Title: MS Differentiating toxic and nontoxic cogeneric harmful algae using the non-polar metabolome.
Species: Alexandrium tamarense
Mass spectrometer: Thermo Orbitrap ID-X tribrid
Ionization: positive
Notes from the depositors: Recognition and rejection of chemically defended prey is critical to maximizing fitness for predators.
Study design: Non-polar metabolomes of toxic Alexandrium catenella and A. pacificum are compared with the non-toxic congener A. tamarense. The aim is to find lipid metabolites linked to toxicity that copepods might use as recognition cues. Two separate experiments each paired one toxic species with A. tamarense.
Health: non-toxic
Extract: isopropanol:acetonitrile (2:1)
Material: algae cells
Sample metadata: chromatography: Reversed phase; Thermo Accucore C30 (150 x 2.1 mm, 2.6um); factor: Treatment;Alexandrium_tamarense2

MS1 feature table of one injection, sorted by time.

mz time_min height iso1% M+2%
898.786 8.04 3.0e6 - -
1749.484 8.04 2.7e6 64 46
1723.471 8.05 6.1e6 98 62
849.694 8.05 4.7e6 61 17
1600.177 8.05 2.5e6 90 57
980.864 8.05 2.2e6 85 30
934.786 8.05 1.3e6 - -
1702.415 8.05 9.3e5 141 -
571.472 8.05 9.0e5 - -
972.801 8.06 4.3e6 57 -
976.869 8.06 3.6e6 76 21
1500.124 8.06 2.0e6 79 73
990.885 8.06 2.0e6 86 32
1760.515 8.06 1.7e6 37 -
900.802 8.06 1.5e6 75 -
1284.990 8.06 8.1e5 85 -
1063.873 8.06 7.7e5 - -
1721.466 8.07 4.3e6 134 -
964.833 8.07 4.2e6 72 -
852.765 8.07 2.6e6 - -
1809.527 8.07 2.1e6 151 93
1783.512 8.07 1.5e6 163 86
899.710 8.07 1.2e6 - -
1626.384 8.07 9.1e5 95 58
1759.512 8.07 8.9e5 - -
934.822 8.07 7.3e5 75 -
1188.916 8.08 5.9e6 83 -
1040.901 8.08 3.7e6 74 35
1647.444 8.08 3.5e6 96 65
858.755 8.08 3.0e6 56 20
961.762 8.08 2.0e6 61 -
826.750 8.08 9.8e5 46 -
1653.403 8.08 8.4e5 - -
832.739 8.09 4.8e6 69 16
1621.429 8.09 4.1e6 124 69
1733.496 8.09 3.0e6 146 84
978.849 8.09 2.7e6 69 -
1673.455 8.09 2.7e6 - -
1720.466 8.09 2.4e6 - -
1595.413 8.09 2.0e6 77 -
707.634 8.09 1.6e6 43 -
1683.481 8.09 1.4e6 111 63
1725.463 8.09 1.3e6 109 49
808.754 8.09 1.2e6 46 -
1657.465 8.09 9.3e5 79 63
835.750 8.09 8.4e5 - -
922.844 8.09 8.4e5 64 -
882.755 8.09 6.1e6 58 16
822.755 8.09 5.4e6 66 22
908.770 8.09 5.2e6 59 17
1164.916 8.09 3.5e6 85 -
549.488 8.09 2.0e6 42 -
495.441 8.09 1.8e6 35 -
984.838 8.09 1.6e6 68 -
853.769 8.09 1.5e6 - -
1707.481 8.09 1.4e6 91 76
1646.432 8.09 8.3e5 - -
1501.350 8.09 8.1e5 - -
773.663 8.10 3.6e6 44 16
1519.382 8.10 3.3e6 101 58
850.786 8.10 2.1e6 53 -
1576.368 8.10 2.0e6 105 51
1550.353 8.10 1.8e6 123 61
523.472 8.10 1.4e6 42 -
836.771 8.10 1.2e6 43 -
1524.337 8.10 9.3e5 70 71
1158.985 8.10 8.1e5 73 -
1482.273 8.12 1.2e6 97 65
1087.873 8.12 7.8e5 - -
854.760 8.13 3.4e6 73 -
1597.427 8.13 2.6e6 111 66
1674.463 8.13 2.6e6 - -
928.775 8.13 1.2e6 61 -
1456.257 8.13 8.3e5 127 -
878.781 8.13 8.2e5 67 -
1020.874 8.13 7.8e5 80 -
1477.317 8.14 5.8e6 88 48
1451.302 8.14 4.5e6 101 47
944.770 8.14 1.6e6 72 -
479.392 8.14 1.1e6 - -
1776.510 8.14 1.0e6 - -
173.449 8.15 1.4e6 - -
1529.348 8.16 4.8e6 110 56
980.864 8.16 4.1e6 - -
1579.364 8.16 3.7e6 136 85
727.638 8.16 3.1e6 44 -
873.765 8.16 2.7e6 - -
1650.462 8.16 2.1e6 63 -
1068.895 8.16 2.0e6 79 31
1726.494 8.16 1.9e6 - -
741.654 8.16 1.2e6 75 -
1082.911 8.16 1.1e6 76 41
1006.865 8.16 1.0e6 53 -
875.789 8.16 8.9e5 85 -
1388.176 8.17 4.3e6 108 40
756.690 8.17 3.7e6 60 15
1624.447 8.17 3.2e6 43 -
1553.348 8.17 2.6e6 111 71
901.726 8.17 2.1e6 - -
1118.911 8.17 2.1e6 87 44
1024.833 8.17 1.7e6 58 -
924.802 8.17 1.4e6 - -
850.766 8.17 1.4e6 59 -
1090.904 8.17 1.4e6 73 26
1534.304 8.17 1.3e6 87 56
1132.927 8.17 1.2e6 95 42
1086.869 8.17 1.2e6 - -
849.774 8.17 1.2e6 - -
726.643 8.17 9.2e5 41 -
1584.319 8.17 8.1e5 139 -
1682.414 8.17 7.8e5 - -
1852.540 8.17 7.7e5 - -
935.789 8.17 7.4e5 - -
825.694 8.18 3.5e6 47 13
1699.475 8.18 2.2e6 135 -
1508.288 8.18 2.1e6 113 60
742.675 8.18 1.1e6 60 -
1053.788 8.19 1.3e6 81 -
932.807 8.19 1.2e6 61 -
1142.923 8.19 1.1e6 - -
982.822 8.20 4.2e6 66 27
1202.911 8.20 1.6e6 91 49
1190.932 8.20 4.9e6 69 -
478.389 8.20 3.1e6 - -
1088.885 8.20 3.0e6 - -
894.812 8.20 1.9e6 54 -
492.405 8.20 1.7e6 26 -
884.770 8.20 1.1e6 81 -
816.744 8.20 7.9e5 63 -
958.822 8.21 4.6e6 66 -
1214.932 8.21 2.6e6 93 -
1795.485 8.22 2.6e6 116 -
1556.367 8.22 2.0e6 51 -
1794.484 8.22 1.2e6 - -
972.801 8.23 6.2e6 79 -
877.726 8.23 5.5e6 55 23
954.791 8.23 3.8e6 59 -
1064.885 8.23 9.5e5 67 -
1732.459 8.23 8.8e5 97 -
900.802 8.24 4.7e6 65 -
1167.936 8.24 3.5e6 38 -
904.775 8.24 1.5e6 62 -
914.817 8.24 1.0e6 - -
1605.380 8.24 9.9e5 75 -
1680.430 8.24 7.9e5 - -
855.741 8.24 7.4e5 - -
1100.864 8.25 5.6e6 88 32
851.710 8.25 4.0e6 - -
1032.895 8.25 3.4e6 52 -
1089.889 8.25 2.6e6 - -
1650.463 8.25 2.3e6 63 -
1706.446 8.25 7.9e5 165 -
1019.883 8.26 3.4e6 - -
995.874 8.26 2.4e6 - -
928.833 8.26 2.0e6 66 -
573.488 8.26 1.2e6 - -
1782.475 8.26 9.5e5 143 105
927.856 8.26 8.7e5 - -
964.833 8.26 8.4e5 - -
910.786 8.26 7.6e5 - -
1853.553 8.27 3.0e6 130 103
577.519 8.27 2.2e6 47 -
1761.528 8.27 2.1e6 93 -
1756.462 8.27 1.4e6 126 -
1735.514 8.27 1.4e6 - -
913.797 8.27 8.6e5 62 -
1711.512 8.28 1.4e6 95 -
1685.496 8.28 1.2e6 110 67
1699.476 8.28 1.1e6 - -
952.823 8.28 1.1e6 - -
963.812 8.28 9.1e5 - -
1850.957 8.28 7.5e5 - -
941.872 8.28 7.3e5 - -
1775.506 8.29 5.6e6 168 -
173.448 8.29 2.1e6 - -
978.848 8.29 2.0e6 80 -
926.853 8.29 1.8e6 - -
551.503 8.29 1.3e6 - -
1806.477 8.29 1.1e6 125 81
1681.433 8.29 1.1e6 - -
877.785 8.29 1.1e6 - -
1832.493 8.29 8.5e5 138 99
623.504 8.29 8.5e5 - -
911.790 8.29 8.3e5 - -
808.739 8.30 2.7e6 64 -
173.449 8.30 2.0e6 - -
1736.516 8.30 1.9e6 59 -
964.816 8.30 1.1e6 - -
1730.446 8.30 1.1e6 119 -
901.726 8.31 6.0e6 56 18
1166.932 8.31 4.5e6 - -
951.821 8.31 3.6e6 55 -
950.819 8.31 2.4e6 - -
852.714 8.31 2.2e6 - -
1758.469 8.31 1.3e6 - -
902.817 8.31 1.2e6 75 -
960.829 8.31 1.2e6 - -
940.869 8.31 9.8e5 - -
1788.546 8.31 8.5e5 - -
875.790 8.31 1.8e6 - -
1050.848 8.31 1.8e6 80 -
1008.838 8.31 1.7e6 79 27
782.724 8.31 1.6e6 57 -
792.781 8.31 1.5e6 56 -
1009.889 8.31 1.1e6 - -
858.755 8.31 8.4e5 - -
1781.466 8.31 7.9e5 - -
1216.948 8.33 5.8e6 101 43
1152.895 8.33 4.5e6 79 36
879.885 8.33 1.3e6 55 -
992.901 8.33 1.2e6 65 26
893.902 8.33 9.5e5 51 -
913.762 8.33 8.4e5 55 -
1018.880 8.34 3.8e6 - -
834.755 8.34 2.2e6 61 16
978.885 8.34 2.0e6 86 -
1044.896 8.34 1.3e6 - -
828.744 8.34 1.1e6 54 24
1221.903 8.34 7.4e5 94 -
1869.505 8.35 1.8e6 122 -
1868.504 8.35 9.5e5 - -
1034.902 8.35 9.5e5 - -
1058.911 8.35 8.3e5 83 42
977.827 8.35 8.2e5 - -
894.755 8.35 7.6e5 - -
1192.948 8.36 5.1e6 84 34
1068.895 8.36 1.1e6 73 -
1020.887 8.36 1.1e6 - -
953.757 8.37 2.8e6 64 31
492.405 8.37 2.1e6 38 -
479.392 8.37 1.4e6 - -
1003.772 8.37 1.3e6 69 -
1045.899 8.37 1.0e6 39 -
979.773 8.37 1.0e6 69 22
886.786 8.37 9.7e5 75 -
1197.903 8.38 1.0e6 85 51
868.739 8.39 1.4e6 - -
1095.856 8.39 9.4e5 74 -
1243.967 8.40 3.2e6 38 17
1115.904 8.40 1.7e6 - -
972.802 8.40 1.2e6 69 -
1144.939 8.40 9.2e5 - -
478.389 8.41 4.8e6 - -
1008.895 8.41 3.6e6 80 24
929.757 8.41 3.5e6 67 20
1090.901 8.41 3.4e6 84 -
1126.880 8.41 2.7e6 76 46
861.774 8.41 1.5e6 29 -
952.833 8.41 1.2e6 87 -
1070.911 8.41 1.0e6 75 32
994.880 8.42 5.0e6 76 24
877.726 8.42 3.0e6 72 23
982.880 8.42 1.9e6 70 27
903.741 8.42 1.5e6 84 20
950.818 8.42 1.4e6 - -
880.797 8.43 4.7e6 52 9
956.864 8.43 4.5e6 67 20
883.795 8.43 3.8e6 - -
1140.917 8.43 3.3e6 105 -
1242.964 8.43 3.2e6 - -
968.864 8.43 3.0e6 63 18
1114.901 8.43 2.0e6 - -
952.869 8.43 1.2e6 63 -
966.885 8.43 8.0e5 - -
860.770 8.43 2.4e6 - -
1703.507 8.44 1.6e6 137 -
1729.521 8.44 1.5e6 102 -
936.802 8.44 8.9e5 73 -
1677.491 8.45 2.6e6 97 -
904.833 8.45 1.4e6 58 -
876.802 8.46 3.5e6 51 -
1658.446 8.46 3.0e6 126 73
820.813 8.46 9.1e5 37 -
1780.541 8.46 8.1e5 - -
878.817 8.47 3.4e6 60 -
523.472 8.47 3.1e6 37 -
804.744 8.47 2.1e6 48 11
577.519 8.47 1.9e6 41 -
1660.484 8.47 9.0e5 64 -
828.744 8.47 8.5e5 67 -
750.734 8.47 8.5e5 77 -
1632.431 8.48 5.7e6 106 63
1024.833 8.48 3.8e6 77 40
549.488 8.48 3.0e6 38 -
1092.910 8.48 1.5e6 - -
173.448 8.48 1.3e6 - -
1213.032 8.48 1.2e6 51 -
864.802 8.48 1.1e6 82 -
863.781 8.48 1.1e6 69 -
895.697 8.48 8.9e5 - -
921.859 8.48 8.3e5 - -
1220.971 8.48 8.1e5 - -
1575.444 8.49 3.5e6 67 40
1606.416 8.49 2.4e6 139 54
1943.523 8.49 2.3e6 131 -
910.786 8.49 2.0e6 60 25
1942.522 8.49 9.9e5 - -
801.695 8.50 2.4e6 58 26
1280.958 8.50 1.2e6 86 24
1713.527 8.50 1.2e6 120 73
880.833 8.51 6.0e6 70 21
900.800 8.51 4.0e6 54 -
1218.963 8.51 2.2e6 - -
173.449 8.51 1.1e6 - -
858.791 8.52 3.6e6 71 18
916.797 8.52 2.5e6 55 20
1687.511 8.52 9.4e5 141 62
902.817 8.53 3.7e6 55 11
1684.462 8.53 1.7e6 115 74
906.791 8.53 9.7e5 56 -
575.503 8.53 8.3e5 - -
1036.869 8.54 2.5e6 80 39
1710.477 8.54 1.4e6 96 54
978.885 8.54 1.3e6 73 -
930.849 8.54 1.3e6 74 -
886.786 8.54 1.2e6 71 28
1740.546 8.54 1.1e6 38 -
1736.492 8.54 8.6e5 101 -
933.868 8.54 5.8e6 37 -
1705.522 8.54 4.5e6 124 74
1731.537 8.54 3.2e6 109 83
1219.967 8.54 1.9e6 - -
982.880 8.54 1.2e6 61 -
902.801 8.54 7.9e5 - -
851.780 8.55 5.3e6 19 -
968.864 8.55 2.0e6 54 -
1163.998 8.55 8.8e5 51 -
1116.917 8.56 6.0e6 82 25
1268.979 8.57 1.6e6 83 56
1244.979 8.57 1.2e6 90 38
961.841 8.57 1.1e6 32 -
903.741 8.57 1.1e6 63 -
1052.880 8.57 7.3e5 - -
1097.872 8.58 1.4e6 75 30
960.838 8.58 1.1e6 - -
1147.888 8.59 1.7e6 84 -
1171.966 8.59 1.2e6 - -
1121.872 8.59 1.1e6 79 21
1162.995 8.59 1.1e6 - -
728.659 8.59 7.9e5 36 -
1221.982 8.59 7.8e5 - -
1213.010 8.61 1.1e6 87 15
1133.851 8.61 8.2e5 - -
830.760 8.62 5.0e6 59 16
1159.866 8.62 1.1e6 77 39
1170.962 8.62 9.8e5 - -
879.800 8.62 9.5e5 - -
1134.855 8.62 9.3e5 43 -
1198.974 8.62 9.0e5 73 29
1224.989 8.62 7.8e5 76 41
976.832 8.63 4.2e6 62 -
863.790 8.63 1.3e6 - -
1000.833 8.64 1.3e6 75 -
994.916 8.65 2.7e6 66 23
970.880 8.65 1.6e6 81 27
984.895 8.65 9.4e5 76 -
980.901 8.65 4.3e6 79 24
1078.895 8.65 2.7e6 80 32
862.786 8.65 2.4e6 - -
915.778 8.65 1.8e6 52 21
889.762 8.65 1.4e6 75 17
1755.538 8.65 1.4e6 121 89
1767.574 8.65 1.3e6 122 92
173.449 8.65 8.8e5 - -
954.885 8.66 5.5e6 68 24
1020.896 8.66 4.0e6 71 32
1731.538 8.66 2.8e6 113 77
1034.911 8.66 2.6e6 78 29
955.772 8.66 2.1e6 55 22
1741.559 8.66 1.9e6 136 93
930.848 8.66 1.3e6 61 -
1791.574 8.66 1.3e6 125 -
1171.965 8.66 8.8e5 - -
1737.497 8.66 8.3e5 61 -
836.771 8.67 5.4e6 55 16
968.901 8.67 3.3e6 72 22
1807.569 8.67 1.9e6 131 66
1041.889 8.67 1.2e6 - -
1857.585 8.67 1.2e6 117 87
1817.590 8.67 1.2e6 156 71
173.448 8.67 9.5e5 - -
1094.931 8.67 9.0e5 - -
800.750 8.67 8.6e5 - -
979.852 8.67 8.5e5 - -
801.753 8.67 8.3e5 - -
978.849 8.67 8.3e5 - -
1781.554 8.68 4.3e6 133 103
1831.570 8.68 2.2e6 136 100
906.849 8.68 1.2e6 - -
1786.509 8.68 1.1e6 121 78
1066.901 8.68 1.1e6 - -
1121.943 8.68 8.6e5 - -
902.817 8.69 2.4e6 80 30
980.864 8.69 1.0e6 86 -
1040.885 8.70 1.3e6 - -
810.755 8.70 1.2e6 60 -
953.837 8.71 1.1e6 50 -
968.864 8.71 1.1e6 59 -
902.818 8.72 1.6e6 - -
1029.867 8.72 8.5e5 - -
